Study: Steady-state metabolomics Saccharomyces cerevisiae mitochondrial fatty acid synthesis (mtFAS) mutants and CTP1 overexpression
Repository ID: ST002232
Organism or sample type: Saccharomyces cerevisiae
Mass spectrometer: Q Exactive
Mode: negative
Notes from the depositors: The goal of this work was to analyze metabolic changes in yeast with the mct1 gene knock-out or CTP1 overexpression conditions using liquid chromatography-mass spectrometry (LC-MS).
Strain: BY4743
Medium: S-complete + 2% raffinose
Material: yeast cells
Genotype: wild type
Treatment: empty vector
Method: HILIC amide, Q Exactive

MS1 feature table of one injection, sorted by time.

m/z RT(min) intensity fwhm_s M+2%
147.043 11.04 4.7e6 13 -
185.057 11.04 4.2e6 1 -
131.037 11.04 3.3e6 3 -
230.067 11.04 3.1e6 1 -
100.041 11.04 3.0e6 16 -
115.004 11.04 1.4e7 9 -
146.041 11.06 1.3e7 2 -
103.060 11.06 1.2e7 2 -
82.030 11.06 3.1e6 3 -
186.077 11.08 6.9e6 2 -
230.067 11.08 3.4e6 1 -
204.051 11.08 3.4e6 2 -
185.057 11.08 3.3e6 2 -
134.047 11.08 2.9e6 29 -
113.036 11.08 7.7e6 4 -
154.062 11.08 6.1e6 1 -
146.041 11.09 9.9e6 3 -
114.020 11.09 7.0e6 3 -
112.938 11.09 4.0e6 3 -
132.057 11.10 8.6e6 1 -
130.042 11.10 6.8e6 1 -
83.025 11.10 5.0e6 1 -
133.052 11.10 3.6e6 1 -
105.046 11.10 3.5e6 1 -
144.057 11.10 3.4e6 1 -
187.063 11.10 2.9e6 1 -
272.089 11.11 1.4e7 9 -
288.066 11.11 7.1e6 6 -
254.078 11.11 6.4e6 5 -
357.035 11.11 4.2e6 5 -
186.041 11.11 3.2e6 2 -
112.938 11.12 9.8e6 3 -
162.041 11.12 5.4e6 2 -
144.030 11.12 3.3e6 2 -
321.049 11.12 2.9e6 9 -
133.019 11.14 3.4e6 9 -
336.001 11.14 3.3e6 6 -
113.036 11.14 1.6e7 4 -
358.032 11.14 3.3e6 6 -
301.065 11.14 3.1e6 6 -
132.057 11.16 4.7e6 1 -
130.088 11.16 6.2e6 106 -
440.177 11.17 3.6e6 7 -
345.014 11.17 3.2e6 10 -
71.014 11.18 8.3e6 6 -
72.009 11.18 5.9e6 15 -
134.034 11.18 4.5e6 6 -
96.009 11.18 3.6e6 25 -
344.017 11.19 8.8e6 8 -
321.985 11.19 4.1e6 6 -
320.987 11.19 2.8e6 7 -
113.036 11.20 1.9e7 5 -
117.020 11.20 3.4e6 6 -
287.049 11.21 2.9e6 7 -
74.025 11.21 1.1e7 1 -
109.041 11.21 9.1e6 2 -
91.030 11.21 8.6e6 1 -
145.052 11.21 5.8e6 1 -
107.037 11.21 5.4e6 2 -
95.025 11.21 5.0e6 18 -
148.052 11.21 4.9e6 1 -
105.046 11.21 4.0e6 1 -
121.052 11.21 4.0e6 2 -
123.057 11.21 2.9e6 2 -
343.019 11.21 8.8e6 11 -
130.041 11.21 7.5e6 1 -
174.041 11.22 3.0e6 18 -
74.025 11.22 1.3e7 2 -
132.026 11.23 5.1e6 2 -
155.066 11.23 4.5e6 6 -
132.026 11.26 5.7e6 2 -
132.026 11.26 4.6e6 2 -
157.026 11.28 3.8e6 4 -
130.041 11.28 7.6e6 3 -
131.037 11.28 4.8e6 3 -
134.036 11.28 2.8e6 5 -
366.048 11.29 3.8e6 17 -
85.030 11.30 3.7e6 2 -
117.020 11.31 3.2e6 2 -
274.961 11.31 4.5e6 6 -
83.025 11.34 4.7e6 4 -
365.051 11.35 6.7e6 26 -
133.034 11.35 1.8e7 7 -
158.010 11.35 8.4e6 9 -
132.026 11.35 5.4e6 2 -
157.026 11.35 4.9e6 12 -
129.020 11.35 4.6e6 1 -
85.030 11.35 3.2e6 1 -
173.009 11.35 3.1e6 1 -
383.114 11.36 3.4e6 13 -
109.041 11.38 8.5e6 5 -
130.041 11.39 8.3e6 3 -
131.037 11.39 4.9e6 3 -
134.036 11.39 3.6e6 3 -
83.025 11.40 4.4e6 3 -
114.020 11.43 7.8e6 4 -
131.047 11.43 6.6e6 6 -
98.025 11.44 7.1e6 25 -
109.041 11.45 6.2e6 3 -
83.025 11.45 3.8e6 2 -
